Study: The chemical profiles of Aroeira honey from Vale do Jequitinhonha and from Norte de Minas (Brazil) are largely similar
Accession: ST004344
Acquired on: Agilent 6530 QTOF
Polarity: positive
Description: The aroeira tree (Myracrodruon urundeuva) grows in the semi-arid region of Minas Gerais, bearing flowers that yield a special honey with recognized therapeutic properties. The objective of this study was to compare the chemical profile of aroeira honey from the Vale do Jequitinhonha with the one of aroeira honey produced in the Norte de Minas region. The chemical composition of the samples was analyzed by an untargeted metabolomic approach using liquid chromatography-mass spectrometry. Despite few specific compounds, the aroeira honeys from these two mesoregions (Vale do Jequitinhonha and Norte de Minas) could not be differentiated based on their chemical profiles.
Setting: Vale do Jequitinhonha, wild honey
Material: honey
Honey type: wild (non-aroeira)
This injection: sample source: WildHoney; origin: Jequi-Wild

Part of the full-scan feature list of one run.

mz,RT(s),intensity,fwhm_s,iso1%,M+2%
121.047,440,2.5e4,5,10,-
118.066,440,1.7e4,4,10,-
184.077,440,1.0e4,4,18,-
263.126,441,8.7e3,4,14,-
153.091,441,7.9e3,4,-,-
106.065,442,6.0e3,4,-,-
131.930,443,4.2e3,230,-,-
380.135,444,1.7e4,10,-,-
136.931,447,6.7e3,217,-,-
311.074,449,5.0e3,4,-,-
149.024,450,1.2e5,5,8,1
301.142,450,9.1e4,4,17,2
106.066,450,1.6e4,3,-,-
121.029,450,5.7e3,5,-,-
297.241,450,4.3e3,9,23,-
922.011,451,3.9e4,16,24,-
146.061,452,2.1e4,4,13,-
308.114,452,8.4e3,4,28,-
380.135,455,2.3e4,4,27,8
291.135,459,6.9e3,4,23,-
181.072,459,5.6e3,4,14,-
300.181,461,2.5e4,4,24,4
340.140,462,6.9e3,10,22,-
162.056,465,1.8e5,4,10,1
106.066,466,6.3e3,3,-,-
261.132,467,1.7e4,12,-,-
290.161,469,7.6e3,10,-,-
327.135,477,4.9e3,4,33,-
316.176,478,2.0e4,4,17,-
150.092,478,1.0e4,4,-,-
179.071,478,7.7e3,4,-,-
133.065,478,4.6e3,3,-,-
137.060,483,1.5e4,4,10,-
323.111,484,5.6e3,4,-,-
114.092,486,4.2e3,20,-,-
201.103,491,4.3e3,4,-,-
245.100,491,5.7e3,13,-,-
327.135,491,4.3e3,4,23,-
106.066,492,1.3e4,3,-,-
149.024,493,1.1e5,4,8,1
301.142,493,8.1e4,4,16,3
413.267,493,8.6e3,113,-,-
297.240,493,5.1e3,6,19,-
121.029,493,4.3e3,6,-,-
148.076,493,2.1e4,4,-,-
146.061,493,5.8e3,3,15,-
349.140,496,2.4e4,7,21,-
367.150,496,2.3e4,8,25,6
153.055,497,1.8e4,4,9,-
116.071,497,6.2e3,4,16,-
378.119,498,1.1e4,5,24,-
190.123,499,5.7e3,5,-,-
232.133,503,4.6e3,22,-,-
305.157,505,2.6e4,5,-,-
190.087,506,5.4e3,4,-,-
332.111,507,1.1e4,4,-,-
310.129,507,8.5e3,4,-,-
148.076,507,4.2e3,5,-,-
304.119,508,4.4e3,4,-,-
389.179,510,6.8e3,5,22,-
319.133,510,5.8e3,6,-,-
210.113,512,7.7e3,5,16,-
144.081,515,8.5e3,4,14,-
132.081,515,4.9e3,4,-,-
188.071,516,4.5e4,4,14,2
146.060,516,1.3e4,4,16,-
311.104,516,4.3e3,5,-,-
227.126,518,4.2e3,4,-,-
106.066,519,1.4e4,3,-,-
149.024,520,9.9e4,6,9,2
301.142,520,7.2e4,5,19,3
297.239,520,4.9e3,7,18,-
121.029,520,4.8e3,6,-,-
922.009,520,4.5e4,10,20,4
431.182,520,4.3e3,9,32,-
162.055,521,6.3e4,4,12,-
389.178,521,4.9e3,5,19,-
275.147,523,4.9e3,7,-,-
289.119,525,2.3e4,4,18,5
227.126,530,2.1e4,4,12,-
371.168,530,7.8e3,7,22,-
310.147,531,8.9e3,6,21,11
137.060,532,6.1e3,5,13,-
285.124,534,2.1e4,4,20,-
289.126,534,1.8e4,5,12,3
303.135,535,1.7e5,4,18,2
195.092,535,6.3e3,4,-,-
349.184,538,2.5e4,4,14,-
128.049,539,6.7e3,5,14,-
146.063,539,1.2e6,7,-,-
147.064,539,2.7e5,5,6,1
118.065,539,1.5e4,5,8,-
117.058,539,1.0e4,5,-,-
104.050,539,4.6e3,5,-,-
211.131,540,1.3e4,4,13,-
273.101,540,4.1e3,4,-,-
227.126,541,7.1e3,6,-,-
121.065,541,1.3e4,5,13,-
130.159,543,4.6e4,15,10,-
303.135,546,1.2e5,4,18,3
285.124,546,1.3e4,4,25,-
195.092,546,4.2e3,4,-,-
359.132,547,5.0e3,4,19,-
244.097,550,1.8e4,4,18,-
209.115,550,1.0e4,4,12,-
227.126,551,2.1e4,4,11,-
135.117,551,6.4e3,4,-,-
321.096,551,4.1e3,5,20,-
211.131,552,6.4e4,4,11,2
273.101,552,1.3e4,4,16,-
451.213,552,8.1e3,3,24,50
435.236,552,7.4e3,3,43,61
153.128,552,6.1e3,5,-,-
257.124,552,5.5e3,4,24,27
195.157,552,5.3e3,4,13,-
461.243,552,4.1e3,3,32,-
308.132,553,8.4e3,6,24,13
106.066,553,5.6e3,31,-,-
146.092,554,4.4e3,5,-,-
214.155,554,4.3e3,4,20,-
362.196,555,5.5e3,4,27,-
285.124,556,1.4e4,4,19,-
411.164,556,4.7e3,6,28,12
144.081,562,4.2e4,4,10,-
135.044,563,4.6e3,5,-,-
409.183,564,6.5e3,5,24,11
359.131,564,5.9e3,6,-,-
215.126,564,5.3e3,17,26,-
393.210,565,1.7e4,4,21,4
176.071,568,5.2e3,4,20,-
333.152,568,2.0e4,4,14,-
273.095,569,8.1e3,6,19,-
287.140,569,6.3e4,4,19,-
269.129,569,1.2e4,4,20,-
116.050,575,1.5e4,5,14,-
144.045,575,3.0e5,5,10,-
190.050,575,1.0e5,5,13,1
172.040,575,1.2e4,5,18,-
162.055,575,1.1e4,5,-,-
411.198,575,4.1e3,4,23,-
195.088,576,1.4e4,4,11,-
283.108,578,9.9e3,41,-,-
425.158,578,4.8e3,5,32,19
409.184,579,8.4e4,4,21,5
207.138,579,6.4e3,4,18,-
189.128,579,6.0e3,4,-,-
144.175,580,2.5e4,12,12,-
289.162,580,4.6e3,8,-,-
162.055,582,1.2e4,4,14,-
200.071,583,4.1e3,4,23,-
169.076,584,1.1e4,5,-,-
547.200,586,5.3e3,7,31,-
305.137,587,4.9e3,4,16,-
409.184,587,1.4e4,4,21,-
160.076,588,1.7e4,5,15,-
437.236,589,1.6e4,4,25,5
243.114,589,9.1e3,4,-,-
195.092,589,5.5e3,3,-,-
221.115,591,4.5e3,4,-,-
181.122,591,4.2e3,4,-,-
149.023,593,6.1e4,5,10,-
301.141,593,4.6e4,5,20,5
922.010,593,1.9e4,25,-,-
106.065,593,9.7e3,4,-,-
377.178,596,1.5e4,4,19,6
249.110,596,2.2e4,4,16,-
209.117,596,1.3e4,5,23,-
149.097,596,6.8e3,4,15,-
191.107,596,6.6e3,4,14,-
131.086,596,5.3e3,4,16,-
923.012,600,4.9e3,26,-,-
317.121,602,1.5e4,4,18,-
121.051,604,8.3e3,123,-,-
170.058,605,4.3e3,5,-,-
339.135,607,5.8e3,4,24,-
362.197,607,8.5e3,4,38,-
146.060,608,3.3e4,4,12,-
192.066,608,5.5e3,4,-,-
481.263,609,1.4e4,4,22,6
425.158,612,5.5e3,17,28,-
409.184,613,6.0e4,19,22,5
269.129,616,1.5e4,5,20,-
421.204,619,1.1e4,4,22,7
333.166,622,4.4e3,23,24,-
111.044,623,3.1e4,4,7,-
146.060,623,3.0e4,4,11,-
213.102,623,7.5e3,4,-,-
195.092,623,5.8e3,4,-,-
256.097,623,4.2e3,4,-,-
283.108,623,5.6e3,4,-,-
242.945,624,6.3e3,566,-,-
284.223,626,5.3e3,5,31,-
525.289,627,1.1e4,4,26,-
225.148,628,4.3e3,5,22,-
247.131,628,3.1e4,4,17,-
123.117,628,1.4e4,5,11,-
207.139,629,2.1e4,5,16,-
213.044,629,9.0e3,6,11,-
361.147,629,1.1e4,4,24,6
189.128,629,8.9e3,5,20,-
